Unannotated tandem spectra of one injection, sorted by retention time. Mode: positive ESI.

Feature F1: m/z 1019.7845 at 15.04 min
> 100.0071 27.2,
> 133.1573 33.6,
> 147.0266 30.0,
> 198.0631 29.6,
> 777.5639 30.0,
> 812.2091 30.6,
> 849.8943 31.1,
> 857.5836 43.0,
> 942.9222 28.9,
> 983.7053 100.0

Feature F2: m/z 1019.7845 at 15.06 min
> 400.9365 29.8,
> 857.3111 35.8,
> 858.5469 31.5,
> 879.4654 46.6,
> 934.4982 29.1,
> 956.5936 27.7,
> 959.3603 76.2,
> 961.4077 46.4,
> 981.4400 47.4,
> 983.6996 100.0

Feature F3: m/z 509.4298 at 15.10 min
> 154.0144 30.1,
> 356.2158 100.0,
> 357.2523 3.5,
> 478.3041 28.0,
> 491.4551 5.1

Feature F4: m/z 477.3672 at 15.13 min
> 310.2946 33.9,
> 337.1125 36.6,
> 391.9415 39.9,
> 409.3710 43.8,
> 419.2331 71.3,
> 435.9605 25.1,
> 441.3683 100.0,
> 445.4720 31.1,
> 458.7832 29.8,
> 460.2798 98.8

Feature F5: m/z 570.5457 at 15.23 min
> 134.9809 10.4,
> 149.0820 7.0,
> 225.0957 42.2,
> 254.2059 20.8,
> 271.1787 7.5,
> 272.2230 100.0,
> 328.2227 13.0,
> 371.2391 7.1,
> 496.4136 10.2,
> 553.3160 12.9

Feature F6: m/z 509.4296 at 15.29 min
> 123.0355 3.7,
> 154.0279 27.4,
> 356.2209 100.0,
> 357.2844 5.0,
> 478.3407 29.1

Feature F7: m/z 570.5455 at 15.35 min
> 134.9963 10.5,
> 137.0427 5.7,
> 149.0186 6.5,
> 225.1326 40.0,
> 254.2428 18.4,
> 271.2017 6.4,
> 272.2471 100.0,
> 328.2710 11.8,
> 496.4355 11.0,
> 514.1917 12.5

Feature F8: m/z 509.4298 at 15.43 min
> 123.1109 3.4,
> 154.1041 25.4,
> 356.2952 100.0,
> 357.3408 4.2,
> 478.3806 28.9,
> 491.4413 3.9

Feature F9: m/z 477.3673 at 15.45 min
> 310.3508 3.7,
> 403.2901 42.9,
> 417.2366 3.1,
> 419.0881 5.5,
> 441.3322 3.1,
> 445.2314 100.0,
> 459.2309 12.7,
> 460.1772 17.2,
> 468.4455 3.8

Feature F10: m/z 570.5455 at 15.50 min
> 122.9836 7.6,
> 135.1075 10.4,
> 149.0321 6.6,
> 151.1255 6.8,
> 225.1540 51.3,
> 254.2793 22.9,
> 272.2711 100.0,
> 328.2977 12.8,
> 496.4867 10.5,
> 514.2596 17.2

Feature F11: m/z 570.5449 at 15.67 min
> 123.0695 5.1,
> 135.0316 9.9,
> 137.0837 5.7,
> 149.0871 6.9,
> 225.1030 46.2,
> 254.2241 18.3,
> 271.1896 6.8,
> 272.2272 100.0,
> 328.2646 15.0,
> 496.4398 11.0

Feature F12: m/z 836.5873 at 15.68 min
> 492.4239 9.5,
> 494.4831 14.3,
> 651.5298 11.7,
> 697.4667 4.1,
> 751.4734 10.8,
> 778.5152 100.0,
> 800.5119 4.4,
> 804.5580 99.2,
> 817.7003 4.5,
> 818.6503 46.3

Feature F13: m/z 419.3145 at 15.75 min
> 71.0994 7.3,
> 85.0571 21.4,
> 127.0008 66.2,
> 148.9200 40.8,
> 274.9813 100.0,
> 293.0628 31.1

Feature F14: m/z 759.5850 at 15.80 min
> 184.0552 26.1,
> 281.0120 30.7,
> 570.5447 63.7,
> 573.7676 28.3,
> 618.3757 24.1,
> 682.4372 27.8,
> 699.5320 100.0,
> 700.4680 31.4,
> 701.3339 49.4,
> 742.4490 54.9

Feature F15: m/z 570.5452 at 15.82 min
> 121.0562 5.5,
> 122.9944 6.1,
> 135.0331 8.6,
> 207.1822 6.4,
> 225.1234 46.8,
> 254.2466 21.4,
> 271.2564 7.9,
> 272.2566 100.0,
> 328.2799 13.9,
> 496.5143 13.6

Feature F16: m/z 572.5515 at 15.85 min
> 134.9939 13.2,
> 225.1460 47.3,
> 226.1203 36.8,
> 254.2125 19.6,
> 255.2121 21.1,
> 272.2264 100.0,
> 273.2249 99.4,
> 328.2287 12.2,
> 329.2288 17.7,
> 497.4269 16.7

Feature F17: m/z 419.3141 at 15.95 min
> 71.0784 10.7,
> 85.0881 23.9,
> 127.0165 76.6,
> 148.9161 46.2,
> 273.7885 3.4,
> 275.0288 100.0,
> 293.0866 41.4

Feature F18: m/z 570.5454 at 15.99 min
> 123.0191 7.8,
> 134.9911 10.2,
> 149.1428 5.7,
> 225.1559 48.0,
> 254.1890 17.7,
> 272.2630 100.0,
> 328.2416 11.0,
> 371.2246 6.1,
> 496.5007 14.3,
> 553.3073 9.9

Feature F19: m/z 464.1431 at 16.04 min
> 147.0661 9.5,
> 149.0445 12.9,
> 151.0411 5.5,
> 341.0175 17.7,
> 342.0168 21.9,
> 343.0147 100.0,
> 359.0282 8.8,
> 360.0287 6.3,
> 361.0255 48.4,
> 431.0858 35.1

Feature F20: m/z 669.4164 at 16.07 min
> 283.3370 6.1,
> 427.4101 4.3,
> 527.4070 5.3,
> 538.0637 4.4,
> 544.4343 23.2,
> 545.4746 12.1,
> 605.5818 3.5,
> 611.3081 100.0,
> 658.4418 6.3,
> 669.4252 62.5

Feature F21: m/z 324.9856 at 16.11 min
> 123.0903 26.7,
> 155.1840 26.6,
> 156.1894 36.2,
> 180.1356 31.2,
> 209.1065 100.0,
> 235.1683 25.3,
> 266.3330 33.0,
> 267.2648 41.6,
> 283.2829 31.6,
> 296.2744 32.1

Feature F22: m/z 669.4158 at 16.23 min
> 341.3217 15.2,
> 571.5568 21.6,
> 593.6476 15.7,
> 610.9207 19.2,
> 611.5232 100.0,
> 620.1301 46.0,
> 639.4414 18.6,
> 650.5710 35.1,
> 651.6301 16.6,
> 652.4468 36.2

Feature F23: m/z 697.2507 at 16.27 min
> 514.7100 11.1,
> 516.4236 27.6,
> 517.4568 24.8,
> 519.5161 6.5,
> 534.4800 18.9,
> 535.4984 10.8,
> 572.4039 3.4,
> 615.0254 3.3,
> 638.5159 100.0,
> 663.4076 4.3

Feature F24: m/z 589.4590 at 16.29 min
> 249.1527 3.2,
> 319.2735 4.1,
> 341.3491 5.3,
> 403.4406 3.3,
> 515.9096 3.4,
> 528.4321 3.1,
> 529.3430 3.4,
> 531.3350 100.0,
> 571.6413 5.6

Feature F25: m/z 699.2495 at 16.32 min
> 184.0700 20.1,
> 518.4304 20.9,
> 568.2012 19.0,
> 607.4124 22.8,
> 612.3472 32.7,
> 639.4534 100.0,
> 640.4004 36.4,
> 641.2999 21.5,
> 678.4657 32.4,
> 680.6975 19.9

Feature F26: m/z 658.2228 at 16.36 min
> 163.0603 6.4,
> 237.0793 100.0,
> 238.0798 28.5,
> 239.0757 43.0,
> 311.0977 4.7,
> 313.0957 4.4

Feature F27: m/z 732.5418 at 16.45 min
> 184.0093 100.0,
> 185.0072 27.5,
> 186.0118 10.2

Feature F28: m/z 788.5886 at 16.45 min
> 94.9694 5.5,
> 144.8707 4.7,
> 160.9833 4.7,
> 184.0733 100.0,
> 316.6911 5.1,
> 443.2465 5.4,
> 450.2949 6.8,
> 502.3287 18.4,
> 692.0153 5.3,
> 753.0029 4.7

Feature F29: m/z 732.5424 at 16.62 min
> 183.9555 100.0,
> 184.9594 29.6,
> 185.9763 10.6,
> 591.4983 3.5

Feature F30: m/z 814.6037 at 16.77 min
> 146.9815 34.1,
> 184.0730 29.0,
> 609.4878 17.5,
> 631.4692 100.0,
> 755.4634 14.0,
> 814.5920 5.2

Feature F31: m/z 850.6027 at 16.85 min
> 651.5233 3.5,
> 792.0075 20.3,
> 792.6192 100.0,
> 818.5930 3.3,
> 832.6434 17.0

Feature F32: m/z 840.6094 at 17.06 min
> 146.9822 12.4,
> 184.0730 100.0,
> 345.8398 3.0,
> 379.3739 3.2,
> 478.3250 3.5,
> 524.3085 3.5,
> 635.5035 3.3,
> 657.4843 28.3

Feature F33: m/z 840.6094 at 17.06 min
> 184.0356 20.2,
> 603.3910 30.2,
> 627.4036 13.8,
> 657.4744 10.2,
> 780.4599 30.0,
> 781.3949 83.6,
> 782.4938 100.0,
> 802.4705 31.1,
> 803.4854 11.6,
> 822.2071 3.2

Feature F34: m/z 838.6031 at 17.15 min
> 653.5926 17.2,
> 778.6625 20.7,
> 780.5724 100.0,
> 806.5101 4.4

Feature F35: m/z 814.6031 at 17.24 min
> 95.0861 5.0,
> 184.0732 100.0,
> 249.8327 4.3,
> 502.3299 32.0,
> 503.3339 14.5,
> 504.3486 7.5,
> 524.3140 13.2,
> 629.5432 5.4,
> 631.5269 9.2,
> 664.2561 4.5

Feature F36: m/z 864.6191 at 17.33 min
> 146.9816 80.0,
> 184.0733 32.7,
> 502.3287 59.3,
> 596.4758 18.3,
> 599.5028 28.5,
> 621.4841 100.0,
> 623.4907 33.4,
> 745.4755 57.6,
> 747.4808 16.4,
> 804.5487 44.9

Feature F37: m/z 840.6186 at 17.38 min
> 183.9404 6.0,
> 502.3078 12.5,
> 528.3536 4.1,
> 655.2825 9.0,
> 657.4526 17.8,
> 778.4818 4.3,
> 781.3042 99.0,
> 782.4528 100.0,
> 804.4491 8.6,
> 808.5416 8.0

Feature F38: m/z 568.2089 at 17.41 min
> 237.0791 100.0,
> 238.0796 33.3,
> 239.0757 56.6,
> 313.0951 3.3

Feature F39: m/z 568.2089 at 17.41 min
> 237.0491 100.0,
> 238.0713 39.2,
> 239.0601 68.8,
> 311.0717 7.3,
> 312.0938 4.3,
> 313.0997 10.2,
> 373.0812 3.6,
> 387.1648 4.9,
> 447.0628 8.5,
> 461.1091 3.1

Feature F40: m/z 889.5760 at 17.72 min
> 345.1595 6.9,
> 605.3336 3.8,
> 629.4903 100.0,
> 647.3853 3.7,
> 804.4667 92.8,
> 829.5341 7.8,
> 830.4369 12.4,
> 831.5092 11.7,
> 871.4948 10.6,
> 889.5709 12.1

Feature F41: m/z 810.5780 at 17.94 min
> 124.9996 3.9,
> 184.0731 100.0,
> 185.0766 33.2,
> 186.0774 26.7,
> 187.0810 4.3

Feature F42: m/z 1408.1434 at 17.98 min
> 703.5426 92.0,
> 704.5387 100.0,
> 705.5170 21.3,
> 717.5510 3.6,
> 718.5399 4.0,
> 886.5852 55.4,
> 887.5740 74.8,
> 888.5389 17.5

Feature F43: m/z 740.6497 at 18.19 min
> 184.0390 100.0,
> 184.9920 32.5,
> 186.0186 9.8,
> 722.6260 10.4

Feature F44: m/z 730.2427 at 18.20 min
> 184.0393 26.4,
> 237.0849 19.2,
> 680.2508 7.8,
> 681.1480 100.0

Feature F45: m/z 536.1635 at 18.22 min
> 147.0656 19.7,
> 149.0447 36.5,
> 221.0842 13.2,
> 223.0636 9.0,
> 281.0509 100.0,
> 299.0613 48.0,
> 326.9654 13.6,
> 341.0176 16.6,
> 344.9759 11.7,
> 415.0363 47.0

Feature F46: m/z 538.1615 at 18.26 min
> 147.0653 35.1,
> 149.0446 65.1,
> 281.0507 92.0,
> 282.0512 40.6,
> 283.0479 100.0,
> 299.0610 44.4,
> 300.0616 21.8,
> 301.0586 49.8,
> 328.9629 22.5,
> 417.0337 75.6

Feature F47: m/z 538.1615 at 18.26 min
> 281.0342 10.7,
> 282.0732 5.5,
> 283.0249 15.2,
> 505.0577 42.8,
> 521.0220 100.0

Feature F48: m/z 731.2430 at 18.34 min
> 184.0517 66.5,
> 185.0699 12.8,
> 186.0466 4.1,
> 237.0509 12.6,
> 238.0805 6.9,
> 681.1722 8.7,
> 682.1553 100.0,
> 712.5377 6.4

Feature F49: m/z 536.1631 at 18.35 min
> 147.0655 21.0,
> 149.0446 36.9,
> 221.0841 12.9,
> 223.0633 9.2,
> 281.0508 100.0,
> 299.0612 48.8,
> 326.9652 13.5,
> 341.0173 16.8,
> 344.9759 11.0,
> 415.0360 46.8

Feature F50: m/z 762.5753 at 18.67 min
> 124.9994 3.5,
> 184.0732 100.0,
> 185.0768 40.9,
> 186.0775 46.2,
> 187.0810 10.7

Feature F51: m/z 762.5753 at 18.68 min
> 184.0154 100.0,
> 185.0146 56.4,
> 186.0159 51.7,
> 186.9958 11.6

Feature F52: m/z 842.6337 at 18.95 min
> 146.9815 43.6,
> 184.0728 37.8,
> 513.2355 3.8,
> 637.5173 21.3,
> 659.5002 100.0,
> 783.4923 12.3

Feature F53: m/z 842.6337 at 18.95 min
> 659.4102 15.9,
> 783.4230 100.0,
> 784.5154 17.1

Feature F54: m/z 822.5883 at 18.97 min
> 184.0010 100.0,
> 185.0099 24.8,
> 186.0981 7.2,
> 763.3984 25.1

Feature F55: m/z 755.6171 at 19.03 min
> 184.0730 100.0,
> 185.0765 24.5,
> 186.0772 10.4,
> 755.6191 4.9

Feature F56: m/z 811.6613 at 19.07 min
> 184.0102 100.0,
> 185.0158 23.4,
> 186.0240 11.6,
> 753.6105 3.4

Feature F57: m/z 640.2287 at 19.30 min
> 206.9915 3.4,
> 237.0373 100.0,
> 311.0559 13.5,
> 355.0397 4.4,
> 371.0523 10.7,
> 385.1158 4.3,
> 459.0560 3.4

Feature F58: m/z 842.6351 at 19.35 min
> 184.0778 54.7,
> 528.2796 3.2,
> 550.3081 10.1,
> 659.4305 3.1,
> 783.3681 97.6,
> 784.4861 100.0

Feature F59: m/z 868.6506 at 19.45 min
> 528.4879 3.2,
> 808.3973 9.7,
> 809.5483 10.2,
> 810.5975 100.0

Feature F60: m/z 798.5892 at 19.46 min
> 183.9680 100.0,
> 184.9401 18.4,
> 185.9578 4.3,
> 754.3250 10.4,
> 755.3636 4.5

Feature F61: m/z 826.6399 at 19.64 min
> 183.9953 57.3,
> 465.3390 20.0,
> 493.2034 37.3,
> 629.5273 26.5,
> 765.6744 22.0,
> 767.3237 70.0,
> 768.4844 100.0,
> 791.2285 20.4,
> 794.6049 26.6,
> 808.8646 16.0

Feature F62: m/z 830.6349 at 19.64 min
> 112.8843 6.3,
> 146.9813 40.4,
> 184.0733 100.0,
> 185.0759 9.1,
> 362.1392 6.4,
> 625.5244 11.8,
> 647.4888 42.2,
> 647.5645 72.6,
> 706.6596 6.4,
> 771.5710 11.7

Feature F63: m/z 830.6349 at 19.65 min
> 184.0634 4.6,
> 504.2842 6.0,
> 647.4464 14.8,
> 771.3827 100.0,
> 772.5143 43.9,
> 790.4971 3.1,
> 794.5725 3.6

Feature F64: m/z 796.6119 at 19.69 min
> 183.9956 100.0,
> 184.9604 16.5,
> 612.4442 3.2,
> 736.4213 15.5,
> 737.4081 4.6

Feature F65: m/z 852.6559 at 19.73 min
> 490.3814 9.7,
> 669.4958 4.7,
> 792.7726 16.2,
> 793.9060 23.0,
> 794.5365 100.0,
> 795.5632 3.9,
> 802.8361 3.8,
> 816.7053 5.8,
> 834.4517 4.3,
> 835.5103 4.1

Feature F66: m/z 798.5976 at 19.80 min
> 184.0356 100.0,
> 184.9516 7.8,
> 186.0402 3.2,
> 673.4980 12.2,
> 674.5093 14.9

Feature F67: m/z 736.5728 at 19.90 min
> 124.9996 3.3,
> 184.0730 100.0,
> 185.0766 24.8,
> 186.0773 10.3

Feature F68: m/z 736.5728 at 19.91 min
> 184.0153 100.0,
> 185.0294 33.0,
> 186.0528 13.6

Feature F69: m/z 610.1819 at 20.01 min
> 149.0448 15.6,
> 221.0842 37.6,
> 239.0949 8.4,
> 266.9988 19.2,
> 281.0511 26.1,
> 285.0095 21.5,
> 299.0614 12.4,
> 355.0694 100.0,
> 400.9842 19.8,
> 415.0365 10.9

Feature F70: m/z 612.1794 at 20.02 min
> 149.0446 19.2,
> 221.0840 38.9,
> 281.0510 22.6,
> 283.0479 16.8,
> 285.0094 15.2,
> 355.0693 67.3,
> 356.0702 47.6,
> 357.0672 100.0,
> 402.9820 19.4,
> 417.0337 15.1

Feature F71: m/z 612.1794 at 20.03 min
> 221.0827 4.8,
> 281.0674 4.4,
> 283.0513 3.8,
> 355.0594 63.7,
> 356.0761 39.9,
> 357.0443 100.0,
> 373.0891 6.0,
> 579.0709 7.6,
> 594.9996 4.2

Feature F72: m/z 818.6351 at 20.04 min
> 183.9839 39.9,
> 759.4845 11.0,
> 760.5214 100.0

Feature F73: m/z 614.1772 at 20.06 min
> 221.0841 26.7,
> 223.0805 28.0,
> 283.0481 19.6,
> 287.0064 16.6,
> 355.0696 19.0,
> 356.0704 26.3,
> 357.0672 100.0,
> 358.0677 50.7,
> 359.0649 64.2,
> 404.9800 15.8

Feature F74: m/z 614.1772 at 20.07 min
> 222.9910 4.9,
> 282.9776 4.2,
> 354.9999 22.3,
> 356.0241 27.7,
> 356.9893 100.0,
> 358.0084 56.2,
> 358.9933 66.3,
> 373.0630 5.9,
> 581.0361 10.0,
> 597.1282 4.3

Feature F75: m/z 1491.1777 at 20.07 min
> 731.5040 56.1,
> 745.5195 3.4,
> 760.5033 79.1,
> 774.4819 9.1,
> 943.5260 100.0

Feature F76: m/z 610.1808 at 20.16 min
> 149.0447 12.3,
> 221.0841 31.9,
> 239.0948 6.6,
> 266.9987 14.7,
> 281.0509 21.9,
> 285.0094 15.7,
> 299.0611 10.0,
> 355.0693 100.0,
> 400.9840 15.4,
> 415.0361 10.5

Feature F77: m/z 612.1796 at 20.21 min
> 149.0446 28.1,
> 221.0840 47.7,
> 266.9985 22.0,
> 281.0504 21.9,
> 283.0478 22.9,
> 285.0091 22.5,
> 355.0690 56.3,
> 356.0700 41.8,
> 357.0672 100.0,
> 402.9818 28.2

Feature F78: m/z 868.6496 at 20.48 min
> 502.3494 6.4,
> 504.2569 3.0,
> 808.7131 9.7,
> 809.5255 11.5,
> 810.5793 100.0,
> 868.6608 19.2

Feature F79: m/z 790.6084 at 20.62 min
> 184.0732 100.0,
> 185.0767 40.2,
> 186.0775 39.0,
> 187.0810 7.1

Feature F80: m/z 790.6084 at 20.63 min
> 184.0632 100.0,
> 185.0605 39.0,
> 186.0355 37.0,
> 187.0497 8.1

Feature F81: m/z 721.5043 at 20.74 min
> 183.9848 100.0,
> 185.0970 16.1,
> 280.3088 18.0,
> 442.2792 7.4,
> 580.5266 9.3,
> 596.5948 6.0,
> 597.4724 21.4,
> 653.2841 11.1,
> 663.3950 13.2,
> 664.0248 7.7

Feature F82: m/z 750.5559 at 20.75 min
> 146.9816 28.4,
> 184.0729 58.4,
> 185.0768 13.0,
> 359.2566 9.7,
> 495.2666 46.8,
> 551.3279 100.0,
> 604.5345 6.1,
> 607.3911 73.2,
> 626.5187 13.0,
> 663.4537 18.8

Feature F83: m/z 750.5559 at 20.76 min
> 183.9478 8.2,
> 359.1634 3.6,
> 364.1409 3.2,
> 390.2653 3.6,
> 392.1528 11.2,
> 607.2429 11.0,
> 625.4496 17.2,
> 626.4171 17.0,
> 663.3287 100.0

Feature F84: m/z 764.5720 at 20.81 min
> 184.0793 9.1,
> 185.1400 6.4,
> 361.2403 8.5,
> 378.2510 100.0,
> 387.2532 49.7,
> 404.3390 54.8,
> 479.2464 5.0,
> 623.5099 17.9,
> 705.1527 6.2,
> 746.6132 19.5

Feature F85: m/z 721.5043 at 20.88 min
> 184.0730 100.0,
> 185.0765 29.1,
> 186.0775 16.5

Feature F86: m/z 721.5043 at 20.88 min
> 184.0695 100.0,
> 185.0155 35.9,
> 186.0675 21.4,
> 480.3588 7.3,
> 482.2491 5.9,
> 575.5002 3.3,
> 596.4763 5.0,
> 597.5451 10.4,
> 663.5239 5.9

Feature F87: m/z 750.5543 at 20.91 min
> 146.9812 4.5,
> 184.0730 100.0,
> 185.0766 19.3,
> 186.0772 6.4,
> 495.2649 8.8,
> 551.3272 17.3,
> 607.3896 7.5

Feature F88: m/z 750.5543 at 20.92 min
> 184.0301 39.8,
> 185.0191 10.7,
> 390.2351 23.8,
> 392.2496 13.7,
> 607.4178 8.8,
> 609.4991 7.9,
> 625.6328 8.1,
> 626.4819 24.0,
> 663.3585 100.0,
> 707.5103 9.5

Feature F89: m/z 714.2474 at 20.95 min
> 207.0298 6.2,
> 237.0261 100.0,
> 311.0594 13.0,
> 355.0220 7.1,
> 371.0487 10.6,
> 385.0359 6.0,
> 445.0485 5.4,
> 459.0919 4.9,
> 607.1068 3.5

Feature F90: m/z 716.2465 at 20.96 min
> 237.0792 100.0,
> 238.0796 29.2,
> 239.0757 34.6,
> 311.0978 5.0,
> 313.0948 3.1

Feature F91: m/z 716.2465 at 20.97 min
> 206.9749 8.2,
> 237.0897 100.0,
> 238.0868 32.8,
> 239.0628 40.4,
> 311.1014 9.3,
> 313.1232 7.4,
> 357.1636 6.6,
> 371.0719 7.1,
> 373.1227 6.9,
> 447.1548 5.8

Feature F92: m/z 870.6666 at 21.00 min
> 184.0093 10.6,
> 811.7014 10.2,
> 812.5686 100.0

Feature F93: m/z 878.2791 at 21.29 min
> 236.9839 27.5,
> 311.0153 3.8,
> 607.0262 7.9,
> 828.1697 10.8,
> 829.0773 100.0

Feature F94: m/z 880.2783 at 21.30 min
> 163.0604 5.2,
> 223.0638 3.1,
> 237.0793 100.0,
> 238.0799 27.5,
> 239.0759 23.1,
> 311.0978 6.4

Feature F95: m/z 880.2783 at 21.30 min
> 236.9854 17.9,
> 237.9840 6.4,
> 238.9883 5.0,
> 609.0851 4.5,
> 830.3368 20.6,
> 831.0873 100.0

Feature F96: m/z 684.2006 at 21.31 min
> 149.0447 20.7,
> 207.0322 11.7,
> 221.0842 41.7,
> 225.0427 19.3,
> 281.0510 18.1,
> 341.0175 100.0,
> 355.0695 59.4,
> 359.0282 48.8,
> 400.9842 14.8,
> 429.0884 35.7

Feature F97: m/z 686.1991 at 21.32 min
> 149.0446 40.8,
> 221.0841 67.9,
> 341.0173 99.5,
> 342.0178 55.1,
> 343.0152 100.0,
> 355.0693 55.1,
> 357.0674 57.1,
> 359.0281 48.7,
> 361.0258 49.8,
> 431.0861 46.2

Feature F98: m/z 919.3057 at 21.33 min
> 490.1484 10.3,
> 492.4775 11.9,
> 650.3627 8.3,
> 834.6684 100.0,
> 844.5291 8.9,
> 858.5592 14.3,
> 859.6707 50.5,
> 860.6573 68.7,
> 861.6748 34.6,
> 897.0651 7.2

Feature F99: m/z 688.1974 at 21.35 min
> 149.0445 32.1,
> 221.0840 39.2,
> 223.0799 32.1,
> 341.0169 35.1,
> 342.0176 37.5,
> 343.0148 100.0,
> 344.0152 42.2,
> 345.0123 42.5,
> 357.0671 60.6,
> 361.0254 46.0

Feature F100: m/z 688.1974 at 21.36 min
> 342.9937 16.8,
> 343.9653 8.6,
> 357.0178 20.7,
> 358.0151 8.8,
> 359.0294 11.5,
> 429.0395 14.9,
> 430.1106 27.0,
> 431.0631 100.0,
> 432.0544 54.1,
> 433.0344 77.8

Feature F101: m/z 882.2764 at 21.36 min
> 163.0601 4.9,
> 237.0789 100.0,
> 238.0795 42.7,
> 239.0754 56.9,
> 240.0767 10.5,
> 241.0720 4.0,
> 311.0977 4.7,
> 313.0949 4.1

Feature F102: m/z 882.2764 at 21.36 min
> 236.9946 16.8,
> 237.9657 7.1,
> 239.0026 10.1,
> 611.0888 3.0,
> 832.4819 30.8,
> 833.1151 100.0

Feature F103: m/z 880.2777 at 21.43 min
> 163.0600 4.4,
> 237.0789 100.0,
> 238.0791 26.8,
> 239.0753 20.9,
> 311.0973 4.8

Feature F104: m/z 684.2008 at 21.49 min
> 149.0447 21.8,
> 207.0322 12.0,
> 221.0842 42.4,
> 225.0427 19.3,
> 281.0510 18.8,
> 341.0175 100.0,
> 355.0695 59.0,
> 359.0282 49.2,
> 400.9841 14.8,
> 429.0884 36.7

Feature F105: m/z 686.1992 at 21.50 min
> 149.0445 41.4,
> 221.0840 72.4,
> 341.0170 89.4,
> 342.0176 51.4,
> 343.0150 100.0,
> 355.0691 58.3,
> 357.0667 63.5,
> 359.0282 39.6,
> 361.0262 55.0,
> 431.0865 46.7

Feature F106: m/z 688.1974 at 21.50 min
> 149.0445 34.5,
> 221.0840 45.4,
> 341.0172 38.9,
> 342.0183 34.8,
> 343.0150 100.0,
> 344.0155 43.6,
> 345.0136 41.9,
> 357.0670 60.9,
> 361.0256 65.1,
> 431.0859 33.8

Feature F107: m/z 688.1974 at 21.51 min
> 343.0278 15.8,
> 345.1027 8.8,
> 356.1017 8.5,
> 357.0218 25.1,
> 359.0506 10.1,
> 429.0303 14.5,
> 430.0556 27.9,
> 431.0429 100.0,
> 432.0588 62.1,
> 433.0477 95.3

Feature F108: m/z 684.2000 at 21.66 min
> 149.0446 18.1,
> 221.0841 45.0,
> 225.0425 16.7,
> 239.0949 10.9,
> 281.0508 17.2,
> 341.0173 100.0,
> 355.0692 79.7,
> 359.0280 48.2,
> 400.9843 13.2,
> 429.0880 72.0

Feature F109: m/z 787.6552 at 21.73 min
> 184.0356 100.0,
> 185.0416 18.6,
> 186.1326 5.5,
> 769.6719 12.2

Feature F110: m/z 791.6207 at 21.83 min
> 124.9996 3.3,
> 184.0731 100.0,
> 185.0766 30.8,
> 186.0774 19.6

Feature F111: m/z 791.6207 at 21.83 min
> 184.0330 100.0,
> 185.0215 29.9,
> 186.0441 12.8

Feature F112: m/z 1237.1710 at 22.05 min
> 1026.9062 7.6,
> 1100.8607 52.6,
> 1113.9109 9.5,
> 1114.9082 46.6,
> 1129.9296 12.6,
> 1130.9357 67.3,
> 1188.8103 100.0,
> 1202.8441 45.2,
> 1204.9429 23.0,
> 1220.8688 29.0

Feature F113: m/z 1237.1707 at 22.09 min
> 830.8171 5.3,
> 1025.9819 17.1,
> 1099.8546 45.4,
> 1113.8993 40.2,
> 1129.8381 73.4,
> 1187.9189 100.0,
> 1202.0339 52.1,
> 1203.9592 20.7,
> 1219.0828 7.4,
> 1220.0446 29.2

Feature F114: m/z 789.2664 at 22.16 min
> 184.0306 94.8,
> 184.9892 9.2,
> 206.9423 8.2,
> 237.0665 100.0,
> 238.0299 41.0,
> 311.0751 10.3,
> 312.1614 7.6,
> 371.0715 7.7,
> 372.1169 7.5,
> 460.0780 5.3

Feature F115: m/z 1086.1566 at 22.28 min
> 890.8444 3.1,
> 892.0655 4.0,
> 965.1936 4.9,
> 966.0319 26.8,
> 1053.3448 19.8,
> 1053.9855 100.0,
> 1069.8773 78.6,
> 1070.6703 3.8

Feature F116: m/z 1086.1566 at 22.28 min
> 890.9375 4.1,
> 965.0263 22.8,
> 1052.9651 100.0,
> 1068.9554 67.3

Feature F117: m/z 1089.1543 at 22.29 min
> 966.9728 3.7,
> 967.9263 21.5,
> 1054.7736 5.6,
> 1055.8700 100.0,
> 1071.3027 13.5,
> 1071.9424 65.3

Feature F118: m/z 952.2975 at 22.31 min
> 237.0269 22.5,
> 311.0445 3.6,
> 607.1443 3.7,
> 681.0406 8.3,
> 902.2709 13.1,
> 903.1310 100.0

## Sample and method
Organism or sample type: Homo sapiens
Acquired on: LTQ Velos ETD
Study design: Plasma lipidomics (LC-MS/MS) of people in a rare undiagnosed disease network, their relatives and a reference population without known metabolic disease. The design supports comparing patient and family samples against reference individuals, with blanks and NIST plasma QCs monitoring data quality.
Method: LC-MS/MS lipidomics positive mode
Material: blood plasma
Clinical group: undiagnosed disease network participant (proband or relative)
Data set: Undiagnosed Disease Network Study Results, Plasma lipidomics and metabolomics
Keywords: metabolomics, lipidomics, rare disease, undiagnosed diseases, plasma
